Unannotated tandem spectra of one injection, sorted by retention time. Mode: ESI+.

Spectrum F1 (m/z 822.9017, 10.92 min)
87.0437 -- 77 / 233.1751 -- 53 / 438.2957 -- 53 / 467.3071 -- 43 / 496.3256 -- 61 / 725.8236 -- 90 / 814.8987 -- 59 / 819.9094 -- 75 / 820.2271 -- 51 / 820.5716 -- 176 / 820.9162 -- 164 / 821.0513 -- 58 / 821.2485 -- 191 / 822.9021 -- 999

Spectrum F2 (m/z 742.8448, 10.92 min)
87.0426 -- 623 / 99.0676 -- 132 / 117.0899 -- 252 / 327.2080 -- 140 / 389.2560 -- 142 / 712.0092 -- 132 / 725.4995 -- 933 / 725.8311 -- 338 / 726.1932 -- 183 / 739.5099 -- 127 / 740.1827 -- 130 / 740.8367 -- 208 / 741.1894 -- 272 / 742.8461 -- 999

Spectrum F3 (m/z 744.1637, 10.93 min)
87.0446 -- 287 / 101.0996 -- 52 / 203.1252 -- 60 / 725.4399 -- 65 / 725.4990 -- 586 / 725.8314 -- 599 / 726.1672 -- 348 / 726.5173 -- 79 / 726.8322 -- 78 / 740.6375 -- 44 / 741.5119 -- 68 / 741.9977 -- 47 / 742.5103 -- 342 / 744.1653 -- 999

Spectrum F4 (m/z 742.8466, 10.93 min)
81.0306 -- 189 / 87.0437 -- 999 / 357.1814 -- 197 / 503.3269 -- 209 / 524.2863 -- 185 / 677.4499 -- 229 / 725.5006 -- 827 / 725.8327 -- 722 / 726.1656 -- 594 / 737.5014 -- 217 / 739.5103 -- 229 / 740.8456 -- 193 / 741.1857 -- 550 / 742.8402 -- 690

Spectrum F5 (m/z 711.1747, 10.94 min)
108.0867 -- 270 / 117.0903 -- 393 / 137.1092 -- 190 / 166.1266 -- 231 / 233.1709 -- 208 / 337.1043 -- 182 / 365.1340 -- 999 / 366.1391 -- 347 / 621.4277 -- 159 / 707.4863 -- 170 / 707.5782 -- 349 / 708.5845 -- 354 / 709.4373 -- 177 / 709.4846 -- 285

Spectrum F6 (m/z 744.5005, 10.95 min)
81.0319 -- 45 / 87.0455 -- 126 / 266.8455 -- 52 / 725.4927 -- 402 / 725.8331 -- 463 / 726.1670 -- 297 / 726.5007 -- 177 / 741.5158 -- 62 / 741.5851 -- 47 / 741.9890 -- 49 / 742.5171 -- 184 / 742.5867 -- 45 / 742.8481 -- 230 / 744.4976 -- 999

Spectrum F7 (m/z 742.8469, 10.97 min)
87.0434 -- 351 / 101.0960 -- 106 / 117.0890 -- 134 / 200.1245 -- 227 / 229.1434 -- 166 / 258.1664 -- 114 / 289.2013 -- 102 / 417.2483 -- 110 / 725.4921 -- 296 / 725.8189 -- 341 / 739.4905 -- 171 / 739.6221 -- 110 / 741.1879 -- 154 / 742.8440 -- 999

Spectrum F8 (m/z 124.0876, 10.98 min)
84.0397 -- 5 / 124.0867 -- 999

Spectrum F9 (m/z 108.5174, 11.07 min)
78.0006 -- 199 / 79.9942 -- 174 / 88.0117 -- 168 / 89.9520 -- 199 / 92.9457 -- 199 / 94.0136 -- 422 / 95.0095 -- 236 / 97.0094 -- 999 / 98.0140 -- 540 / 99.9483 -- 155 / 101.0107 -- 155 / 105.0017 -- 174 / 106.0155 -- 875 / 107.0012 -- 205

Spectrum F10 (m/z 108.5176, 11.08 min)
87.0061 -- 489 / 87.9334 -- 99 / 88.0030 -- 208 / 90.9038 -- 112 / 94.9999 -- 108 / 95.0204 -- 195 / 96.0090 -- 506 / 97.0103 -- 735 / 98.0120 -- 999 / 99.9462 -- 104 / 100.0126 -- 156 / 105.0182 -- 164 / 106.0130 -- 813 / 107.0149 -- 151

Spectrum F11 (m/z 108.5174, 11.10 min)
77.9961 -- 90 / 86.0066 -- 175 / 87.0042 -- 999 / 88.0041 -- 69 / 90.9486 -- 102 / 95.0120 -- 245 / 96.0102 -- 679 / 97.0080 -- 78 / 98.0138 -- 318 / 99.0129 -- 78 / 104.0170 -- 173 / 104.9895 -- 95 / 105.0166 -- 159 / 106.0162 -- 152

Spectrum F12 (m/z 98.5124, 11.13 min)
77.9995 -- 69 / 86.0050 -- 40 / 87.0041 -- 841 / 88.0022 -- 38 / 90.9476 -- 50 / 95.0133 -- 59 / 96.0087 -- 999 / 97.0103 -- 230

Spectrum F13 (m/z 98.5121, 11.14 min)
77.9988 -- 65 / 80.9747 -- 46 / 87.0047 -- 999 / 88.0044 -- 74 / 90.9479 -- 76 / 96.0097 -- 702 / 97.0095 -- 213

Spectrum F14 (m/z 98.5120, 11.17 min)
78.0013 -- 46 / 87.0040 -- 754 / 95.0120 -- 51 / 96.0093 -- 999 / 97.0098 -- 86

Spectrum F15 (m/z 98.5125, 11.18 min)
77.9988 -- 62 / 86.0079 -- 49 / 87.0046 -- 743 / 87.0645 -- 42 / 87.9990 -- 85 / 90.9469 -- 100 / 95.0135 -- 58 / 96.0096 -- 999 / 97.0102 -- 167

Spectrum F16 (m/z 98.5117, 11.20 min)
78.0020 -- 31 / 87.0042 -- 728 / 88.0048 -- 124 / 90.9471 -- 89 / 96.0100 -- 999 / 97.0102 -- 117

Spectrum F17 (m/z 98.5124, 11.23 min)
87.0041 -- 778 / 90.9482 -- 60 / 95.0108 -- 47 / 96.0094 -- 999 / 97.0093 -- 114

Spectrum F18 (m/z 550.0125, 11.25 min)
115.9585 -- 328 / 133.9693 -- 310 / 184.9507 -- 96 / 354.8698 -- 94 / 453.9539 -- 105 / 484.7804 -- 129 / 487.7688 -- 82 / 508.0697 -- 105 / 512.1776 -- 90 / 525.9951 -- 92 / 526.9404 -- 88 / 526.9947 -- 999 / 527.4928 -- 334 / 527.9877 -- 183

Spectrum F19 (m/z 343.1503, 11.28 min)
105.0336 -- 148 / 149.0648 -- 37 / 163.0743 -- 999 / 164.0799 -- 120 / 262.8302 -- 36 / 264.8296 -- 36 / 273.0996 -- 42 / 273.3371 -- 53 / 287.8654 -- 100 / 315.3655 -- 39 / 317.8501 -- 35 / 319.3565 -- 35 / 338.8561 -- 36 / 340.8673 -- 40

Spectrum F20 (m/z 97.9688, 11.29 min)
85.9833 -- 45 / 86.0076 -- 66 / 87.0044 -- 784 / 95.0108 -- 62 / 96.0098 -- 999 / 97.9692 -- 54

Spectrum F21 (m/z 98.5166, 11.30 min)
74.9524 -- 50 / 77.9976 -- 148 / 86.0066 -- 83 / 87.0049 -- 999 / 88.0043 -- 42 / 89.9413 -- 32 / 90.9468 -- 118 / 95.0144 -- 40 / 96.0087 -- 875 / 97.0133 -- 122

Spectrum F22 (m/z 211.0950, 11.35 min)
77.0389 -- 67 / 96.0793 -- 46 / 105.0338 -- 782 / 106.0393 -- 55 / 122.9539 -- 48 / 149.0605 -- 999 / 170.9137 -- 59 / 184.8430 -- 47 / 186.9292 -- 58 / 188.9259 -- 326 / 193.9244 -- 46 / 195.1267 -- 47 / 205.9411 -- 74 / 206.9368 -- 54

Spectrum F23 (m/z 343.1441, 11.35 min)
105.0336 -- 208 / 163.0739 -- 999 / 164.0802 -- 162 / 273.0554 -- 32 / 289.8598 -- 45 / 295.8520 -- 31 / 303.3365 -- 34 / 306.9813 -- 36 / 309.8540 -- 43 / 319.8904 -- 33

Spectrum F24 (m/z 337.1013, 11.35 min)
98.9819 -- 52 / 105.0350 -- 16 / 232.8694 -- 21 / 250.8804 -- 33 / 254.8736 -- 17 / 267.8837 -- 24 / 268.8890 -- 27 / 275.8728 -- 15 / 288.8995 -- 15 / 311.3582 -- 15 / 312.8350 -- 28 / 314.8880 -- 29 / 330.8460 -- 303 / 337.1054 -- 999

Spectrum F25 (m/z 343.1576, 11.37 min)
91.0544 -- 36 / 95.0309 -- 35 / 105.0330 -- 348 / 141.9581 -- 33 / 163.0749 -- 999 / 164.0773 -- 123 / 298.8477 -- 37 / 300.3013 -- 30 / 318.8970 -- 34 / 324.1840 -- 32 / 331.8381 -- 30

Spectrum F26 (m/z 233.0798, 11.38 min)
84.9602 -- 56 / 170.9194 -- 151 / 177.9525 -- 73 / 179.9201 -- 56 / 193.9293 -- 115 / 196.8783 -- 52 / 197.0151 -- 66 / 208.9688 -- 87 / 210.9458 -- 67 / 211.9388 -- 246 / 215.0355 -- 60 / 230.0325 -- 62 / 230.9343 -- 67 / 233.0778 -- 999

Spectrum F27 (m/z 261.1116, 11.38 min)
107.0841 -- 101 / 119.9529 -- 88 / 136.9339 -- 61 / 170.9131 -- 84 / 184.1397 -- 101 / 195.9587 -- 101 / 213.9825 -- 64 / 225.1432 -- 95 / 239.9294 -- 71 / 256.9338 -- 95 / 261.1088 -- 999

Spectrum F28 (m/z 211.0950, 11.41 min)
105.0342 -- 282 / 106.0347 -- 41 / 148.9438 -- 37 / 149.0600 -- 999 / 150.0659 -- 113 / 170.9151 -- 62 / 175.1006 -- 94 / 185.9279 -- 39 / 188.9268 -- 230 / 190.9394 -- 40 / 192.0991 -- 52 / 200.9354 -- 52 / 205.9251 -- 67 / 206.9337 -- 54

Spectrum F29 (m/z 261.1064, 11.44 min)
102.9491 -- 732 / 123.1148 -- 799 / 161.1025 -- 866 / 172.9460 -- 832 / 182.9599 -- 999 / 183.9118 -- 932 / 188.9216 -- 732 / 200.0306 -- 732 / 206.8762 -- 866 / 216.0298 -- 766 / 217.9349 -- 699 / 227.9408 -- 866 / 231.8639 -- 766 / 242.9121 -- 732

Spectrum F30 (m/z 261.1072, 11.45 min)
84.9601 -- 69 / 89.0604 -- 66 / 105.0346 -- 80 / 184.9441 -- 95 / 191.1001 -- 117 / 202.8978 -- 77 / 211.9807 -- 77 / 213.9430 -- 159 / 221.9352 -- 69 / 224.8168 -- 77 / 225.1486 -- 66 / 238.8810 -- 72 / 246.9407 -- 90 / 261.1106 -- 999

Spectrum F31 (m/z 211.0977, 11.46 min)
105.0334 -- 277 / 106.0359 -- 42 / 149.0597 -- 999 / 150.0620 -- 69 / 170.9164 -- 32 / 188.9243 -- 34 / 193.9316 -- 72 / 194.1137 -- 35

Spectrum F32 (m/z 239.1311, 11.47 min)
105.0335 -- 195 / 106.0379 -- 102 / 117.0892 -- 78 / 123.0440 -- 70 / 163.0765 -- 999 / 180.9414 -- 61 / 187.0022 -- 70 / 193.9347 -- 99 / 195.1122 -- 63 / 205.9277 -- 148 / 211.9399 -- 142 / 213.9495 -- 74 / 216.9188 -- 70 / 232.9001 -- 74

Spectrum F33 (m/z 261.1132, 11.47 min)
109.1017 -- 799 / 151.1088 -- 799 / 162.9673 -- 828 / 175.0037 -- 914 / 196.9007 -- 942 / 198.9631 -- 856 / 214.9380 -- 656 / 220.9774 -- 828 / 227.1724 -- 999 / 237.0305 -- 714 / 250.9161 -- 942 / 252.9042 -- 656 / 258.8865 -- 828 / 258.9119 -- 685

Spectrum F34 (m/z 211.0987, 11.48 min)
105.0335 -- 275 / 128.9865 -- 41 / 144.9742 -- 36 / 149.0016 -- 36 / 149.0597 -- 999 / 150.0614 -- 92 / 154.0928 -- 38 / 168.0103 -- 31 / 175.9159 -- 33 / 188.9245 -- 106 / 193.9324 -- 30 / 195.1225 -- 61 / 200.9987 -- 34 / 206.9300 -- 44

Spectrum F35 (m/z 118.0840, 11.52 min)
76.9334 -- 166 / 113.9465 -- 109 / 118.0854 -- 999

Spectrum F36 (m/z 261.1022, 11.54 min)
106.0353 -- 510 / 109.0892 -- 449 / 140.0023 -- 489 / 143.1043 -- 428 / 165.9906 -- 489 / 206.0162 -- 510 / 209.1110 -- 510 / 211.9409 -- 489 / 217.8998 -- 449 / 225.1456 -- 571 / 236.9351 -- 999 / 238.9324 -- 510 / 244.1125 -- 449 / 249.0505 -- 673

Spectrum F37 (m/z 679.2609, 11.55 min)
83.0232 -- 134 / 233.0719 -- 95 / 337.1055 -- 999 / 338.1065 -- 143 / 365.1376 -- 939 / 366.1408 -- 264 / 367.1479 -- 143 / 548.7066 -- 105 / 564.4243 -- 95 / 582.4062 -- 92 / 587.3956 -- 95 / 599.8649 -- 111 / 625.2621 -- 108 / 626.6472 -- 124

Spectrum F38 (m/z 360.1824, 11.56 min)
105.0322 -- 193 / 154.9399 -- 39 / 163.0359 -- 37 / 163.0747 -- 999 / 164.0789 -- 122 / 267.8869 -- 55 / 337.8470 -- 43

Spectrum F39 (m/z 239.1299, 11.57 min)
105.0329 -- 480 / 117.0971 -- 65 / 123.0437 -- 78 / 127.0528 -- 66 / 157.0831 -- 63 / 163.0755 -- 999 / 164.0752 -- 76 / 170.9141 -- 119 / 188.9266 -- 91 / 195.0526 -- 65 / 211.9351 -- 192 / 215.9167 -- 60 / 233.9157 -- 61 / 239.1268 -- 78

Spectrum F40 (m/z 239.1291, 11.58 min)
83.0860 -- 67 / 105.0335 -- 687 / 117.0880 -- 96 / 150.9892 -- 107 / 163.0764 -- 999 / 164.0867 -- 128 / 169.0011 -- 63 / 171.9208 -- 94 / 188.9227 -- 115 / 211.9409 -- 293 / 216.9148 -- 88 / 233.9212 -- 113 / 233.9998 -- 67 / 234.9305 -- 130

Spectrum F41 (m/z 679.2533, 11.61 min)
207.2203 -- 77 / 284.8679 -- 68 / 334.8256 -- 91 / 337.1026 -- 999 / 338.1068 -- 111 / 365.1332 -- 707 / 366.1430 -- 219 / 384.3090 -- 71 / 451.9361 -- 74 / 577.6904 -- 68 / 584.5516 -- 74 / 584.7059 -- 71 / 589.9043 -- 79 / 611.5493 -- 77

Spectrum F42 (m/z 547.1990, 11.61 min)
113.9603 -- 76 / 115.9628 -- 68 / 133.9675 -- 94 / 233.0785 -- 331 / 234.0776 -- 104 / 319.9352 -- 96 / 337.1073 -- 999 / 338.1099 -- 341 / 341.9051 -- 71 / 357.9966 -- 86 / 507.5122 -- 71 / 527.0034 -- 129 / 527.4954 -- 111 / 527.9939 -- 68

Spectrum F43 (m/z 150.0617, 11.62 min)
80.9917 -- 27 / 95.0513 -- 45 / 105.0338 -- 817 / 106.0212 -- 50 / 106.0365 -- 62 / 113.9646 -- 55 / 122.0207 -- 50 / 132.0091 -- 119 / 142.9641 -- 37 / 150.0635 -- 999

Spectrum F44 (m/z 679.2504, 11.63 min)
211.0973 -- 71 / 227.9537 -- 71 / 337.1033 -- 565 / 338.1017 -- 392 / 364.1959 -- 79 / 364.4070 -- 108 / 365.1335 -- 999 / 366.1349 -- 278 / 467.9425 -- 88 / 511.7677 -- 85 / 528.8253 -- 68 / 605.7047 -- 77 / 614.4789 -- 77 / 641.0839 -- 105

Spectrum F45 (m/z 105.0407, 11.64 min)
77.0401 -- 555 / 95.0482 -- 999

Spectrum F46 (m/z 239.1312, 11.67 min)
94.0111 -- 60 / 105.0329 -- 211 / 163.0511 -- 98 / 163.0755 -- 999 / 164.0799 -- 176 / 170.9138 -- 60 / 173.9755 -- 58 / 178.9573 -- 79 / 190.9717 -- 61 / 193.9273 -- 62 / 211.9429 -- 95 / 215.0193 -- 62 / 215.9354 -- 57 / 233.9222 -- 72

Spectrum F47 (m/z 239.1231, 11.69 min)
83.8686 -- 95 / 105.0333 -- 769 / 154.9604 -- 75 / 163.0741 -- 999 / 164.0762 -- 77 / 170.9135 -- 110 / 178.9483 -- 155 / 188.9244 -- 160 / 195.1309 -- 85 / 205.9319 -- 110 / 209.0448 -- 68 / 211.9422 -- 120 / 216.9200 -- 79 / 217.0327 -- 70

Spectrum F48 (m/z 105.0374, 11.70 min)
77.0390 -- 102 / 78.9319 -- 48 / 95.0505 -- 66 / 96.0109 -- 50 / 96.0536 -- 110 / 105.0340 -- 999

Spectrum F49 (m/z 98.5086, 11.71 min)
80.9720 -- 262 / 86.9841 -- 383 / 87.0054 -- 999 / 88.0241 -- 232 / 89.8916 -- 303 / 96.0102 -- 535

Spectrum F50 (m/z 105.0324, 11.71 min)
77.0370 -- 190 / 94.0120 -- 92 / 95.0504 -- 223 / 96.0640 -- 92 / 103.0510 -- 56 / 105.0334 -- 999

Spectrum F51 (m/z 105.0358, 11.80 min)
77.0384 -- 140 / 95.0500 -- 176 / 96.0548 -- 61 / 99.0917 -- 51 / 105.0337 -- 999

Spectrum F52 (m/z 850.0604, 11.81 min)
105.0330 -- 65 / 237.9749 -- 80 / 451.9733 -- 111 / 508.1459 -- 72 / 527.8663 -- 65 / 532.9596 -- 85 / 543.9633 -- 83 / 630.3688 -- 101 / 680.4597 -- 67 / 718.3744 -- 85 / 807.9958 -- 999 / 808.2880 -- 72 / 810.0123 -- 111 / 850.0505 -- 533

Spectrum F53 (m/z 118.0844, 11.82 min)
112.9501 -- 53 / 118.0871 -- 999

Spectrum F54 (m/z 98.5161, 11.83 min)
78.0010 -- 136 / 86.0066 -- 57 / 87.0044 -- 999 / 87.1209 -- 74 / 88.0066 -- 167 / 90.9482 -- 85 / 95.0014 -- 94 / 96.0100 -- 607 / 97.0086 -- 128

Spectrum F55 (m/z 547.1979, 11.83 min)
145.0512 -- 57 / 233.0777 -- 206 / 242.9915 -- 52 / 302.1877 -- 55 / 322.9285 -- 100 / 337.0059 -- 52 / 337.1046 -- 999 / 338.1053 -- 221 / 339.1110 -- 76 / 361.0450 -- 68 / 391.2488 -- 59 / 469.0534 -- 70 / 526.9568 -- 66 / 545.3417 -- 55

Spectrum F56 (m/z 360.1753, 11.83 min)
105.0337 -- 264 / 106.0367 -- 55 / 163.0751 -- 999 / 164.0777 -- 229 / 262.8939 -- 34 / 285.8883 -- 31 / 300.0993 -- 36 / 314.8721 -- 54 / 315.8496 -- 41 / 329.8499 -- 33

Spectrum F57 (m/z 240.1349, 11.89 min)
89.0583 -- 64 / 105.0347 -- 445 / 111.1153 -- 79 / 117.0923 -- 101 / 150.9850 -- 71 / 163.0765 -- 999 / 164.0804 -- 84 / 178.9539 -- 199 / 187.9184 -- 66 / 188.9261 -- 241 / 198.9190 -- 64 / 199.0254 -- 148 / 204.9206 -- 64 / 237.9616 -- 71

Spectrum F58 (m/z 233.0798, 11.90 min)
101.0604 -- 40 / 105.0381 -- 111 / 108.9890 -- 27 / 127.9618 -- 33 / 128.9701 -- 32 / 162.1023 -- 32 / 180.9146 -- 28 / 186.9997 -- 33 / 188.9240 -- 27 / 201.9323 -- 32 / 211.9435 -- 44 / 227.0188 -- 35 / 228.9556 -- 27 / 233.0775 -- 999

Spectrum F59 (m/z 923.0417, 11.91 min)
245.9357 -- 115 / 247.9348 -- 245 / 319.9343 -- 129 / 321.9293 -- 190 / 339.9393 -- 119 / 341.9353 -- 116 / 433.9417 -- 118 / 453.9431 -- 125 / 565.9641 -- 290 / 657.9723 -- 123 / 677.9791 -- 653 / 678.9779 -- 115 / 789.9908 -- 999 / 790.9896 -- 234

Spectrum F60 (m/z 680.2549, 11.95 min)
120.9711 -- 43 / 223.0316 -- 83 / 337.1044 -- 423 / 338.0722 -- 43 / 338.1056 -- 52 / 365.0745 -- 51 / 365.1351 -- 999 / 366.0154 -- 36 / 366.1380 -- 190 / 406.1582 -- 34 / 494.2661 -- 54 / 538.4858 -- 43 / 620.6998 -- 36 / 623.8310 -- 39

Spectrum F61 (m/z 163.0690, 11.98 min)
98.9843 -- 58 / 104.9247 -- 87 / 105.0331 -- 999 / 119.9745 -- 67 / 131.9866 -- 87 / 133.9439 -- 52 / 139.9868 -- 142 / 140.0297 -- 70 / 144.9204 -- 67 / 151.0695 -- 55

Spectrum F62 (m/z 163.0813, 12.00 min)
91.0509 -- 41 / 97.9663 -- 75 / 105.0335 -- 999 / 106.0382 -- 67 / 116.9722 -- 62 / 117.9801 -- 57 / 138.9860 -- 77 / 139.9830 -- 203 / 140.9636 -- 46

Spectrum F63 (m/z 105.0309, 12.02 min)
77.0390 -- 54 / 78.9976 -- 52 / 80.9906 -- 95 / 95.0481 -- 143 / 105.0341 -- 999

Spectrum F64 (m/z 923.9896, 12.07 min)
247.9317 -- 32 / 565.9606 -- 34 / 677.9776 -- 75 / 789.9913 -- 104 / 922.0107 -- 999

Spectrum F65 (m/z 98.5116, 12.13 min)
86.0079 -- 296 / 87.0045 -- 692 / 88.0954 -- 187 / 90.9452 -- 307 / 96.0070 -- 999

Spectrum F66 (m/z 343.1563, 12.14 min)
105.0332 -- 355 / 106.0377 -- 38 / 163.0757 -- 999 / 163.1273 -- 30 / 164.0759 -- 102 / 305.8514 -- 34

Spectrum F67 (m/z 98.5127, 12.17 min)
74.9566 -- 115 / 82.9973 -- 88 / 86.9697 -- 85 / 87.0046 -- 810 / 88.0257 -- 97 / 90.9470 -- 70 / 95.0042 -- 94 / 96.0095 -- 999

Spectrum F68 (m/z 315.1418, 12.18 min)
105.0323 -- 136 / 149.0596 -- 999 / 150.0635 -- 123

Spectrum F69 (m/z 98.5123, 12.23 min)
79.0029 -- 135 / 86.0045 -- 104 / 87.0062 -- 291 / 90.9490 -- 101 / 96.0101 -- 999 / 97.0090 -- 114

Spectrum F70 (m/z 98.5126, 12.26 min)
77.9987 -- 61 / 87.0049 -- 999 / 88.0066 -- 49 / 88.0241 -- 49 / 90.9491 -- 41 / 95.0136 -- 88 / 96.0112 -- 534 / 97.0104 -- 63

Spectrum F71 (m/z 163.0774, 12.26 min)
96.0524 -- 110 / 97.9661 -- 58 / 105.0336 -- 798 / 106.0342 -- 171 / 117.0530 -- 67 / 119.0231 -- 140 / 133.0673 -- 55 / 136.9553 -- 85 / 139.9851 -- 70 / 149.0961 -- 82 / 163.0773 -- 999

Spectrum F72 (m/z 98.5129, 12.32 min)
74.9487 -- 99 / 77.9979 -- 169 / 80.9718 -- 80 / 87.0019 -- 547 / 88.0226 -- 174 / 93.9991 -- 139 / 96.0087 -- 999

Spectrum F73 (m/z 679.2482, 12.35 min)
197.0061 -- 32 / 223.0599 -- 40 / 337.0628 -- 35 / 337.1021 -- 523 / 338.1041 -- 89 / 365.0908 -- 53 / 365.1343 -- 999 / 366.1454 -- 189 / 378.9893 -- 35 / 460.5074 -- 33 / 580.8973 -- 42 / 619.2321 -- 35

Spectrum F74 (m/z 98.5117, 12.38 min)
77.9985 -- 184 / 86.0031 -- 92 / 87.0052 -- 961 / 88.0225 -- 92 / 95.9882 -- 81 / 96.0087 -- 999

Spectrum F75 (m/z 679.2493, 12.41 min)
105.0339 -- 47 / 106.0384 -- 43 / 243.1606 -- 37 / 337.1030 -- 592 / 337.1983 -- 47 / 338.1158 -- 137 / 339.1089 -- 52 / 345.1604 -- 40 / 365.1339 -- 999 / 366.1343 -- 173 / 505.8320 -- 39 / 585.4434 -- 35 / 625.9702 -- 39 / 652.0603 -- 49

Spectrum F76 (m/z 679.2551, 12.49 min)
314.8749 -- 33 / 336.9749 -- 36 / 337.1061 -- 364 / 338.0988 -- 115 / 365.1365 -- 999 / 365.2784 -- 30 / 366.1384 -- 294 / 367.1470 -- 68 / 467.0143 -- 36 / 489.1650 -- 33 / 506.4251 -- 35 / 534.4456 -- 40 / 580.9686 -- 43 / 623.3118 -- 43

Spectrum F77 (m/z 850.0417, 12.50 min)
105.0362 -- 77 / 225.0982 -- 88 / 245.9336 -- 86 / 248.9198 -- 103 / 319.9366 -- 108 / 431.9392 -- 106 / 485.9262 -- 97 / 625.7098 -- 77 / 675.9767 -- 108 / 697.0063 -- 114 / 808.0057 -- 999 / 809.0031 -- 166 / 809.9936 -- 106 / 850.0441 -- 428

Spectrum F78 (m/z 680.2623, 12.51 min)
105.0343 -- 41 / 197.0100 -- 36 / 280.0265 -- 38 / 337.1090 -- 384 / 338.0680 -- 35 / 338.1073 -- 195 / 339.1080 -- 58 / 365.1328 -- 999 / 366.1432 -- 218 / 367.1398 -- 62 / 400.3856 -- 35 / 448.7594 -- 36 / 479.8567 -- 36 / 572.6895 -- 33

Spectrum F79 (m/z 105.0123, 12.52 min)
77.0371 -- 999 / 90.5206 -- 730 / 95.0486 -- 884 / 99.4861 -- 307

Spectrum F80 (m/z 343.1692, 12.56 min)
93.9095 -- 43 / 105.0340 -- 501 / 106.0367 -- 48 / 149.0590 -- 88 / 163.0771 -- 999 / 164.0790 -- 264 / 213.0275 -- 39 / 221.0450 -- 39 / 244.9458 -- 34 / 256.0453 -- 36 / 257.0148 -- 39 / 265.9742 -- 34 / 296.1019 -- 45 / 341.1824 -- 36

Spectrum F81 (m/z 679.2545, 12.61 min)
260.1145 -- 80 / 337.1071 -- 802 / 338.1095 -- 290 / 339.1068 -- 132 / 348.1151 -- 57 / 365.0893 -- 123 / 365.1367 -- 999 / 366.1428 -- 254 / 448.3223 -- 57 / 478.7984 -- 53 / 505.9562 -- 60 / 537.1131 -- 50 / 589.2323 -- 64 / 662.4951 -- 59

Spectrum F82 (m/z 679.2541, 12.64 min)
335.0320 -- 65 / 337.1069 -- 535 / 338.1115 -- 72 / 365.0937 -- 90 / 365.1375 -- 999 / 366.1375 -- 252 / 367.1451 -- 55 / 410.7541 -- 45 / 443.1145 -- 52 / 467.5308 -- 41 / 474.1550 -- 51 / 511.0015 -- 44 / 526.7557 -- 41 / 614.3190 -- 46

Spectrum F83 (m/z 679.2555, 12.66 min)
324.8494 -- 48 / 334.8156 -- 54 / 337.1048 -- 655 / 338.1087 -- 130 / 363.1112 -- 37 / 365.1360 -- 999 / 366.1383 -- 387 / 413.3556 -- 47 / 462.9865 -- 40 / 487.2464 -- 47 / 566.8951 -- 55 / 616.2427 -- 41 / 637.4971 -- 38 / 641.3361 -- 57

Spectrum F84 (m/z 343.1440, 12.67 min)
91.0593 -- 30 / 105.0325 -- 100 / 148.9921 -- 36 / 163.0408 -- 36 / 163.0757 -- 999 / 164.0781 -- 160 / 283.0258 -- 64 / 283.2601 -- 42

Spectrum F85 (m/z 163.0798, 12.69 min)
95.0549 -- 74 / 100.1009 -- 57 / 102.9704 -- 68 / 105.0335 -- 550 / 106.0365 -- 97 / 117.0535 -- 51 / 117.9545 -- 47 / 118.9999 -- 47 / 119.9754 -- 51 / 137.0037 -- 61 / 163.0761 -- 999

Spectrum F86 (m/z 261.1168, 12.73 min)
83.0857 -- 658 / 105.0433 -- 590 / 123.0826 -- 522 / 143.1092 -- 658 / 166.0918 -- 636 / 198.9690 -- 568 / 199.0936 -- 477 / 208.1384 -- 522 / 209.0269 -- 386 / 227.9302 -- 568 / 231.9916 -- 999 / 237.0021 -- 522 / 238.9236 -- 477 / 258.0670 -- 568

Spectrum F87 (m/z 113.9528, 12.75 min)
90.9475 -- 999 / 100.0281 -- 81 / 100.9224 -- 57 / 100.9427 -- 213 / 101.9394 -- 62 / 108.9580 -- 174 / 109.9599 -- 42

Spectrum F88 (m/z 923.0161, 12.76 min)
247.9321 -- 125 / 319.9384 -- 65 / 321.9278 -- 109 / 339.9377 -- 43 / 453.9519 -- 81 / 454.9403 -- 53 / 545.9504 -- 66 / 565.9655 -- 177 / 657.9658 -- 54 / 677.9788 -- 323 / 678.9817 -- 68 / 789.9891 -- 482 / 790.9893 -- 93 / 923.0134 -- 999

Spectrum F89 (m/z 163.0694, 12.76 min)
105.0351 -- 999 / 116.9723 -- 187 / 120.0043 -- 138 / 132.9677 -- 203 / 135.0461 -- 146 / 139.9862 -- 260 / 142.9726 -- 227 / 146.9377 -- 195 / 151.0743 -- 276

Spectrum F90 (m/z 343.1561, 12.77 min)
105.0324 -- 207 / 149.0591 -- 87 / 163.0751 -- 999 / 164.0791 -- 184

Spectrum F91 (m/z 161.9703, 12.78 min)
95.0493 -- 74 / 105.0338 -- 999 / 113.9641 -- 97 / 117.9766 -- 89 / 131.9758 -- 71 / 137.9714 -- 85 / 138.9873 -- 74 / 139.9816 -- 197 / 140.0128 -- 119 / 143.9773 -- 89

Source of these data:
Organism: Homo sapiens
MS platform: maXis
Material: feces
Dataset: Danone fermentation study
